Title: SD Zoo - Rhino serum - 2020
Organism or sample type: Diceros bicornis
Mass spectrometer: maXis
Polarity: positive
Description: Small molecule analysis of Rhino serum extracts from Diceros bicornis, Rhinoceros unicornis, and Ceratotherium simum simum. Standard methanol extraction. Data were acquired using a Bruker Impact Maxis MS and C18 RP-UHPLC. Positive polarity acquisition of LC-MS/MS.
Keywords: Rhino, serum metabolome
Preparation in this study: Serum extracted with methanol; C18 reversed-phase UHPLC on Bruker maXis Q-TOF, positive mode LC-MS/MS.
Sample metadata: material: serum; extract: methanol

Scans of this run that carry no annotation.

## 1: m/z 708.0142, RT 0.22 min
<MZ>212.8521 705.1835 174.8965 196.8790 214.8509 543.1300 112.8971 706.1896 534.6942 494.6975 114.8947 496.7299 490.7147 512.6992 219.0254 381.0825 354.7944 338.8162 370.7651 580.6758 510.6712 528.6866 480.7598 456.7377 122.9253 478.7279 480.7283 462.7473 536.6900 556.6430 458.7668 300.8633 203.0541 598.6778 356.7892 474.7446</MZ>
<RelativeIntensity>100 67 42 29 28 21 20 19 18 17 17 15 15 14 14 14 13 13 13 12 12 12 12 11 11 10 10 9 9 9 9 9 9 8 8 8</RelativeIntensity>

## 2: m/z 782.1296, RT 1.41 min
<MZ>144.0815 622.0267 161.1073 145.0834 162.1101 623.0153</MZ>
<RelativeIntensity>100 21 20 8 4 3</RelativeIntensity>

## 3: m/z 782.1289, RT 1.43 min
<MZ>144.0810 161.1074 622.0316 145.0835 623.0297 162.1107</MZ>
<RelativeIntensity>100 24 19 16 4 3</RelativeIntensity>

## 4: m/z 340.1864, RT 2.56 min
<MZ>223.1086 338.1931 110.0702 180.1024 224.1137 292.1926 162.0921 278.1514 223.1498 136.0753 137.0590 164.0699 123.0575 276.0894 340.1908 122.0581</MZ>
<RelativeIntensity>100 19 10 10 10 8 6 6 6 6 6 6 5 5 5 5</RelativeIntensity>

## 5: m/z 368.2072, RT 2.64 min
<MZ>368.2073 268.1540 223.1213 250.1485 136.0746 287.0982 366.1623 101.0579 324.1835 123.0697 306.1711 221.0791 236.1314 251.1489 84.0837 229.0283 137.0596 144.0854 195.1372 196.0905 245.0869 306.1248 125.0747</MZ>
<RelativeIntensity>100 27 19 12 9 8 8 6 6 6 6 6 5 5 5 5 5 5 5 5 5 5 5</RelativeIntensity>

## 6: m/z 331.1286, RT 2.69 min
<MZ>190.0506 122.0605 172.0389 140.0700 146.0620 331.1299 191.0522 329.2048 251.0754 110.0624 94.0679 150.0606 164.0734 173.0434 138.0894 144.0436 162.0527 107.0493 148.0755 192.0706 123.0640 213.0686 227.0481 244.0829 170.0983 121.1056 131.0836 133.0625 163.0599 105.0446 84.0807 218.1204 199.0814 95.0866 188.0919 130.0674</MZ>
<RelativeIntensity>100 24 18 17 13 8 7 6 6 5 5 5 5 5 4 4 4 4 4 4 4 4 4 4 4 4 4 4 4 4 4 3 3 3 3 3</RelativeIntensity>

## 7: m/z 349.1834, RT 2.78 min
<MZ>349.1832 144.0800 190.0516 208.0759 122.0616 254.0817 136.0644 236.0697 118.0848 244.0918 146.0611 84.0426 170.0606 159.0909 259.0959 347.1578 244.1492 227.1833 226.0849 231.1162 332.1412 179.0353 149.0995 194.1023 162.0921 205.1043 347.2170 120.0819 333.1132 156.0803 317.1390 152.0636 116.0688 213.1628 289.1165 193.0757</MZ>
<RelativeIntensity>100 12 7 6 5 5 4 4 4 3 3 3 3 3 3 3 3 3 3 3 3 3 2 2 2 2 2 2 2 2 2 2 2 2 2 2</RelativeIntensity>

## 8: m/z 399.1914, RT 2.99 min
<MZ>162.0926 231.1495 105.0358 163.0955 110.0720 180.1061 232.1559 353.1686 107.0876 147.0918 106.0366 70.0655 103.0408 120.0820 134.0588 141.0507 351.2391 208.0273 261.1124 274.1388 335.1572</MZ>
<RelativeIntensity>100 21 17 15 4 3 3 3 3 3 3 3 2 2 2 2 2 2 2 2 2</RelativeIntensity>

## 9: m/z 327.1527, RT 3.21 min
<MZ>164.0714 136.0774 250.1089 182.0833 165.0739 222.1124 147.0696 148.0787 292.1205 325.1947 178.1250 137.0789 123.0666 108.0469 194.1152 123.0452 161.0715 83.0855 126.0934 135.0575 247.0719 93.0697 177.0547 184.1332 154.0876 133.0975 95.0500 180.1019 325.1586 122.0599 251.1110 261.1297 107.0857 173.0709 248.1249 249.1236</MZ>
<RelativeIntensity>100 56 18 16 14 10 10 9 8 7 7 7 6 6 5 5 5 5 4 4 4 4 4 4 4 4 4 4 4 4 4 4 3 3 3 3</RelativeIntensity>

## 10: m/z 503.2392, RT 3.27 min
<MZ>238.1084 307.1647 181.0500 251.0929 239.1113 308.1694 157.0593 144.1014 133.0866 240.1137 89.0617 500.2816 86.0981 501.2800 111.0549 207.0698</MZ>
<RelativeIntensity>100 38 17 15 12 10 5 4 3 2 2 2 2 2 2 2</RelativeIntensity>

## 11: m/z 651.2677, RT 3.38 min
<MZ>321.1448 303.1360 261.1227 301.0721 142.0876 287.1380 322.1516 468.2115 285.1291 304.1342 313.1205 319.1281 450.1989 305.1477 327.1351 140.0726 182.0843 208.0994 148.0765 406.2000 136.0785 432.1833 311.0991 493.6563 151.0462 547.2704 402.0839 316.1564 123.0432 347.1830 323.1450 154.0858 258.1081 306.1484 569.1841 609.2852</MZ>
<RelativeIntensity>100 53 20 17 16 13 12 9 9 8 8 8 7 6 6 6 6 6 5 5 5 5 4 4 4 4 4 4 4 4 4 4 4 4 4 4</RelativeIntensity>

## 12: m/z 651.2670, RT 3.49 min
<MZ>321.1458 303.1344 322.1509 182.0811 287.1404 285.1324 304.1405 313.1138 589.2598 164.0708 323.1564 347.1221 142.0883 148.0784 468.2106 333.1435 154.0895 208.1025 139.0351 130.0871 243.1148 261.1248 450.2047 315.1307 319.1330 165.0707 277.1116 329.1216 122.0593 448.1884 651.2631 449.1927 140.0765 347.1545 262.1295 120.0800</MZ>
<RelativeIntensity>100 39 22 21 15 15 12 10 10 10 9 9 9 7 6 6 6 6 6 6 6 5 5 5 5 5 5 5 5 5 5 5 5 5 4 4</RelativeIntensity>

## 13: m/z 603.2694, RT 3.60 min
<MZ>415.1645 263.0812 245.0704 227.0600 416.1679 264.0846 433.1739 417.1693 246.0742 281.0920 228.0630</MZ>
<RelativeIntensity>100 61 41 21 20 6 6 5 5 5 3</RelativeIntensity>

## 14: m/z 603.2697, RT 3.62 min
<MZ>415.1656 263.0813 245.0717 419.1652 416.1672 417.1704 227.0616 246.0752 433.1740 264.0829 307.0921 149.0636 600.3453 289.0567 601.3629 130.0865 281.0887 178.0880 261.1344 315.1327 177.0905 418.1843 401.1620 285.1175 287.1428 407.1629 237.1435 265.0789 275.1411 357.1237 367.0793 288.1285 267.0751 303.1387 400.1744 161.0615</MZ>
<RelativeIntensity>100 74 37 22 20 11 11 8 8 7 7 6 6 6 6 5 5 5 5 5 5 5 4 4 4 4 4 4 4 4 4 4 4 4 4 4</RelativeIntensity>

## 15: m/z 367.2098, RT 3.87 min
<MZ>367.2075 365.1932 152.0707 194.0804 365.1588 349.2013 212.0920 101.0590 192.1420 123.0824 250.1787 141.0959 166.0849 110.0727 351.2218 108.0548 196.1003 350.2071 146.0942 365.2486 121.1028 105.0341 169.0702 347.1850 161.0985 332.1955 171.0445 206.1554 218.1055 149.0950 122.0243 201.0725 119.0871</MZ>
<RelativeIntensity>100 19 13 9 8 6 6 6 5 5 5 5 5 4 4 4 4 4 4 4 4 4 4 4 4 4 4 4 4 3 3 3 3</RelativeIntensity>

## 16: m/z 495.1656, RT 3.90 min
<MZ>423.1230 424.1254 413.1410 395.1280 459.1434 414.1399 441.1345 381.1127 371.1242 251.0698 405.1135 425.1268 460.1466 442.1353 396.1363 367.1305 353.1181 377.1164 431.1417 223.0759 387.1064 252.0732 363.1022 152.0580 385.1468 382.1203 389.1416 389.1045 253.0884 388.1128</MZ>
<RelativeIntensity>100 29 24 18 12 9 9 8 6 6 5 5 4 4 4 4 3 3 3 3 3 3 2 2 2 2 2 2 2 2</RelativeIntensity>

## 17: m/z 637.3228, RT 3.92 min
<MZ>321.1451 344.1746 303.1345 287.1402 305.1509 343.1670 637.3228 345.1776 322.1489 469.2578 333.0634 304.1411 512.2407 306.1552 288.1444 261.1231 573.2727 470.2570 245.1302 591.2855 320.1328 325.1991 513.2407 148.0768 323.1476 449.1872 367.2113 450.1993 319.1328 124.0772 140.0714 451.2054 325.1657 302.1241 259.1461 243.1145</MZ>
<RelativeIntensity>100 77 59 45 43 35 31 23 22 15 13 13 13 10 8 8 6 6 6 5 5 5 5 5 5 5 4 4 4 4 4 4 4 3 3 3</RelativeIntensity>

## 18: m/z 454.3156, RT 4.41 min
<MZ>144.1026 452.3099 145.1057 110.0731 454.3141 156.0782 157.0620 95.0862 452.2675 133.1029 173.1332 451.2859 407.3085 187.1462 107.0859 159.1187 111.0577 435.2886 239.1232 406.3080 133.0619 276.1919 146.1043 93.0707 123.0489 189.1344 112.0856 237.1502 147.0800 179.0745 283.2053</MZ>
<RelativeIntensity>100 17 17 7 7 7 5 5 5 5 4 4 4 4 3 3 3 3 3 3 3 3 2 2 2 2 2 2 2 2 2</RelativeIntensity>

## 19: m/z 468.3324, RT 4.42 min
<MZ>158.1185 273.1011 159.1204 291.1117 255.0896 377.1033 466.3130 257.0434 157.0628 161.1298 378.1101 173.1346 81.0726 287.1379 135.1158 189.1648 111.0583 119.0863 147.1208 105.0696 345.1489</MZ>
<RelativeIntensity>100 11 11 10 6 5 4 3 3 3 2 2 2 2 2 2 2 2 2 2 2</RelativeIntensity>

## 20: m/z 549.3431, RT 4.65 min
<MZ>300.1837 299.1767 549.3434 301.1870 425.2663 424.2576 426.2709 547.3571 547.2906 546.3475 302.1920</MZ>
<RelativeIntensity>100 45 30 20 15 12 9 5 3 3 3</RelativeIntensity>

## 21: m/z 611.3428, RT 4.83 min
<MZ>168.1022 293.1859 275.1756 150.0911 351.2160 294.1859 169.1062 611.3362 609.3296 233.1578 123.0419 608.3808 352.2171 108.0825 276.1821 609.2884 301.1612 365.1885 123.0834 245.1143 167.0846 237.1128 295.1456 193.0864 333.1989 379.1751 93.0691 161.0982 178.0543 594.3533 353.2257 130.0864 233.1209 139.1105 362.2015 363.1740</MZ>
<RelativeIntensity>100 90 43 41 23 16 14 13 12 10 9 8 8 8 8 8 7 7 6 6 6 6 6 6 5 5 5 5 5 5 5 5 5 5 5 5</RelativeIntensity>

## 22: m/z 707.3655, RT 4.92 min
<MZ>707.3636 582.2809 457.1967 439.1877 290.1031 583.2872 564.2731 546.2612 458.2021 584.2874 397.1766 689.3512 150.0894 522.2608 343.1693 440.1920 565.2756 379.1631 421.1785 351.2146 398.1812 705.3459 381.2596 671.3470 383.2742 292.1209 504.2491 379.2445 690.3666 422.1830 272.0934 349.1993 566.2701 331.0852 393.1894 705.4491</MZ>
<RelativeIntensity>100 38 13 12 11 11 10 6 5 5 4 4 4 3 3 3 3 3 3 3 3 3 2 2 2 2 2 2 2 2 2 2 2 2 2 2</RelativeIntensity>

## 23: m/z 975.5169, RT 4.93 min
<MZ>439.3571 457.3677 421.3478 458.3678 440.3688 141.0179 422.3509 145.0493 163.0576 321.0820 149.1316 615.3941 381.3174 159.0291 441.3625 201.1655 177.1631 127.0391 231.1761 205.1637 177.0382 191.1798 219.1706 331.1007 633.3885 331.2674 137.0589 459.3732 456.3588 233.1923 453.3265 169.0515 616.3986 175.1481 371.2077 612.1480</MZ>
<RelativeIntensity>100 62 34 30 26 19 18 17 17 14 13 12 11 11 10 9 8 8 8 8 7 7 7 7 7 7 7 7 6 6 6 6 6 5 5 5</RelativeIntensity>

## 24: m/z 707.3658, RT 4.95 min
<MZ>707.3645 582.2836 583.2866 439.1903 457.2010 349.1978 290.1041 705.3875 379.2103 522.2589 595.3524 387.2103 704.4464 564.2695 353.2293 470.2663 504.2536 351.2169 344.1731 565.2715 546.2681 381.2581 690.3596 377.2347 343.1638 151.0761 397.1867 331.0782 383.2710 385.2078 293.2114 207.1353 367.1654 379.1590 417.2067 440.1957</MZ>
<RelativeIntensity>100 37 14 11 10 10 9 9 9 9 8 7 7 7 6 6 6 6 6 6 5 5 5 5 5 5 5 4 4 4 4 4 4 4 4 4</RelativeIntensity>

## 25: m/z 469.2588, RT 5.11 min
<MZ>165.0556 285.1143 179.0709 303.1236 107.0489 286.1175 133.1010 193.0875 191.0690 133.0645 153.0557 121.0667 107.0872 161.1327 187.1498 166.0589 135.1177 135.0816 145.1003 109.1006 201.1657 119.0865 93.0711 123.1192 205.1600 105.0719 121.1016 159.1182 207.1379 95.0857 180.0769 467.2622 181.0863 123.0449 189.1651 197.1322</MZ>
<RelativeIntensity>100 63 22 13 12 11 9 7 7 6 6 6 6 5 5 5 5 5 5 5 5 5 5 4 4 4 4 4 4 4 3 3 3 3 3 3</RelativeIntensity>

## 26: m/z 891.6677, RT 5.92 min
<MZ>457.3294 458.3311 381.3168 417.3369 399.3243 382.3165 285.2407 459.3344 475.3351 363.3062 400.3303 455.2352 455.3105 411.3278 299.2421 437.2029 439.3167 418.3477 383.3265 283.2290 364.3011 395.3329 271.1153 121.1020 401.3453 457.1989 393.3136</MZ>
<RelativeIntensity>100 27 21 10 8 7 5 5 4 4 4 4 4 3 3 3 3 3 3 2 2 2 2 2 2 2 2</RelativeIntensity>

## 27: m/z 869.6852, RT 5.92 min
<MZ>381.3159 417.3387 399.3270 382.3180 363.3057 418.3407 400.3252 251.1791 437.1905 299.2386 383.3226 169.0996 211.0941 364.3106 867.5233 367.2087 435.2780 867.5901 255.2155 401.3463 281.2212 407.2393 549.3196 357.2051 381.1060 309.1662 415.2414 198.0887 161.0974 433.2649 253.1947 313.1278 435.2300 307.1552</MZ>
<RelativeIntensity>100 55 46 25 19 14 13 11 8 7 5 5 5 4 4 4 4 4 4 4 3 3 3 3 3 3 3 3 3 3 3 3 3 3</RelativeIntensity>

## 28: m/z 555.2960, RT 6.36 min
<MZ>555.2968 553.3580 181.0826 155.0114 553.2949 315.1913 197.0811 552.3844 253.1451 499.2846 467.2454 149.1303 283.1143 311.1925 516.2805 351.1891 165.0915 369.1925 383.3297 313.2812 537.3027 295.1544 493.3359 323.1439 496.2879 221.1157 534.3513 138.0677 179.1036 331.1805 159.1166 209.0769 123.0397 314.2918 253.1082 144.0624</MZ>
<RelativeIntensity>100 17 14 12 11 10 9 9 8 8 7 7 6 6 6 6 6 6 6 6 6 6 5 5 5 5 5 5 5 5 5 5 5 5 5 5</RelativeIntensity>

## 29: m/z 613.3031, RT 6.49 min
<MZ>319.2246 613.3019 339.2883 569.3083 315.1884 540.2714 320.2266 237.1089 301.2168 611.4261 158.0816 541.2769 325.1630 567.2880 570.3116 341.2046 166.0546 467.2465 209.0769 611.3855 317.2051 335.1892 121.1002 611.3423 203.1819 123.0396 211.0925 195.1047 112.0763 468.2448 496.2813 558.3239 277.1414 317.1749 149.1335 168.0699</MZ>
<RelativeIntensity>100 76 29 21 21 19 17 16 14 13 13 12 10 10 9 8 8 8 7 7 6 6 6 6 5 5 5 5 5 5 5 5 5 5 5 5</RelativeIntensity>

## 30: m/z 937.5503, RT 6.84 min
<MZ>937.5519 467.3479 495.3498 541.2829 934.6376 467.2114 321.2414 361.2101 639.3071</MZ>
<RelativeIntensity>100 2 2 2 1 1 1 1 1</RelativeIntensity>

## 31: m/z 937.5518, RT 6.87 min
<MZ>937.5479 343.2199 341.1570 123.0792 467.3521 365.1998 321.2408 275.2113</MZ>
<RelativeIntensity>100 4 4 3 3 3 3 3</RelativeIntensity>

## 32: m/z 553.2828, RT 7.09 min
<MZ>553.2823 551.2667 551.3579 525.2825 509.2577 522.2326 523.2759 237.1087 323.2542 253.1032 123.0430 357.2288 193.0872 535.2845 251.1319 351.1721 481.2963 281.1376 223.0969 239.0937 358.2358 415.1820 277.1428 181.0845 311.1541 263.1247 307.1549 465.2310 295.1494 166.0928 281.1118 453.2640 551.1785 479.2537 253.1436 293.1361</MZ>
<RelativeIntensity>100 64 29 12 11 10 8 6 6 6 6 5 5 5 5 4 4 4 4 3 3 3 3 3 3 3 3 3 3 3 3 3 3 3 3 3</RelativeIntensity>

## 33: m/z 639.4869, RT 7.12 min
<MZ>357.2311 339.2220 375.2419 637.4431 340.2245 343.2226 358.2372 341.1562 321.2088 355.2159 341.2059 373.2263 123.0432 323.2530 359.2282 337.2079 376.2471 337.1574 339.1419 356.2166 325.1631 311.1458 181.0813 124.0847 353.2007 137.0590 197.0823 237.1155 331.1767 337.1302 636.4343 322.2147 173.1345 338.2099 637.1028 325.1223</MZ>
<RelativeIntensity>100 73 49 19 17 16 16 14 12 12 11 10 8 8 8 8 7 6 5 5 5 5 4 4 4 4 4 4 4 4 4 3 3 3 3 3</RelativeIntensity>

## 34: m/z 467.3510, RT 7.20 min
<MZ>467.3490 177.1666 121.1005 95.0859 107.0863 173.1358 209.0807 465.3032 189.1661 409.3487 427.3626 295.2436 179.0677 123.1200 223.0917 357.2332 464.3073 145.1023 203.1823 149.1351 165.0494 185.1283 355.2109 137.1343 187.1578 163.1492 161.1318 349.1709 237.1063 86.0966 255.1805 277.1401 295.1620 175.1470 199.1449 345.2387</MZ>
<RelativeIntensity>100 14 11 10 10 10 9 9 8 8 8 8 7 7 7 7 7 7 7 7 6 6 6 6 6 6 5 5 5 5 5 5 5 5 5 5</RelativeIntensity>

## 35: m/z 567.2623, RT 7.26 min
<MZ>523.2729 565.2472 524.2756 267.1194 269.1354 495.2701 565.3862 496.2834 123.0416 321.2374 271.1195 237.1127 565.3323 525.2864 295.1145 343.2123 121.0644 193.0829 258.2059 509.2831 175.1490 508.2563 179.1079 477.2610 295.1563 564.3762 539.2646 547.2354 197.0784 464.3180 198.0800 503.2431 211.0958 476.2233 202.0804 293.1337</MZ>
<RelativeIntensity>100 94 49 22 18 14 13 10 10 9 8 8 8 8 8 7 6 6 6 6 5 5 5 5 5 5 5 5 5 4 4 4 4 4 4 4</RelativeIntensity>

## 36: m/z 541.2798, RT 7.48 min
<MZ>541.2830 538.2553 539.2538 237.1120 267.1222 340.3208 283.2648 465.2198 181.0826 539.3928 177.0924 441.2233 539.3588 497.2990 123.0413 510.2626 341.3196 197.0786 295.1526 539.3221 482.2656 466.2198 195.1025 209.0770 253.1386 133.0987 293.1353 207.0938 191.1066 137.0587 440.2214 478.8878 179.1052 353.1946 150.0691</MZ>
<RelativeIntensity>100 36 14 9 8 7 7 6 6 5 5 5 5 5 5 5 4 4 4 4 4 3 3 3 3 3 3 3 3 3 3 3 3 3 3</RelativeIntensity>

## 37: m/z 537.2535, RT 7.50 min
<MZ>537.2491 464.2224 465.2268 535.3461 535.3780 237.1137 509.2584 181.0814 519.2506 535.2358 363.1721 534.3446 534.3922 136.0527 481.2557 163.1490 408.2305 440.2273 351.1458 235.1303 508.8344 108.1205 253.1049 182.1105 403.1798</MZ>
<RelativeIntensity>100 24 16 12 11 8 7 6 6 5 5 5 5 5 5 4 4 4 4 4 4 4 4 4 3</RelativeIntensity>

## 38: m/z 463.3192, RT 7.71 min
<MZ>463.3183 299.0644 225.0422 237.1102 300.0646 461.3570 461.3235 179.0997 163.0744 305.2479 283.0485 153.0947 223.0657 461.2739 224.0618 405.2195 235.1330 235.1686 151.1114 135.1169 107.0842 444.3863 281.0562</MZ>
<RelativeIntensity>100 22 16 11 10 9 9 9 8 7 6 6 6 5 5 5 5 5 5 5 5 4 4</RelativeIntensity>

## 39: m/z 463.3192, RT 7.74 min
<MZ>463.3182 461.3499 225.0444 223.0629 299.0602 153.0929 139.0730 93.0701 291.2652 191.1796 147.1193 181.0879 300.0623 443.3334 437.3323 460.3497 235.1339 135.1203 381.3425 133.1015 193.0858 83.0866 207.0350 203.1821 227.0448 281.0535</MZ>
<RelativeIntensity>100 21 16 15 13 9 9 9 8 8 7 7 7 7 7 7 6 6 6 6 6 6 6 6 5 5</RelativeIntensity>

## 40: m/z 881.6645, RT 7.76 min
<MZ>395.3326 423.3255 203.1804 396.3336 189.1634 441.3372 397.3433 177.1654 191.1819 377.3210 149.1336 187.1483 175.1489 235.1674 191.1433 398.3516 442.3399 337.2873 205.1608 163.1507 383.2998 247.1654 201.1646 249.1863 147.1201 424.3351 207.1763 379.3354 133.1019 443.2224 197.0798 206.1580 378.3179 293.1781 309.1368 405.3117</MZ>
<RelativeIntensity>100 36 34 28 26 22 21 19 14 13 13 12 12 10 10 8 8 8 8 7 7 6 6 6 6 5 5 5 5 5 4 4 4 4 4 4</RelativeIntensity>
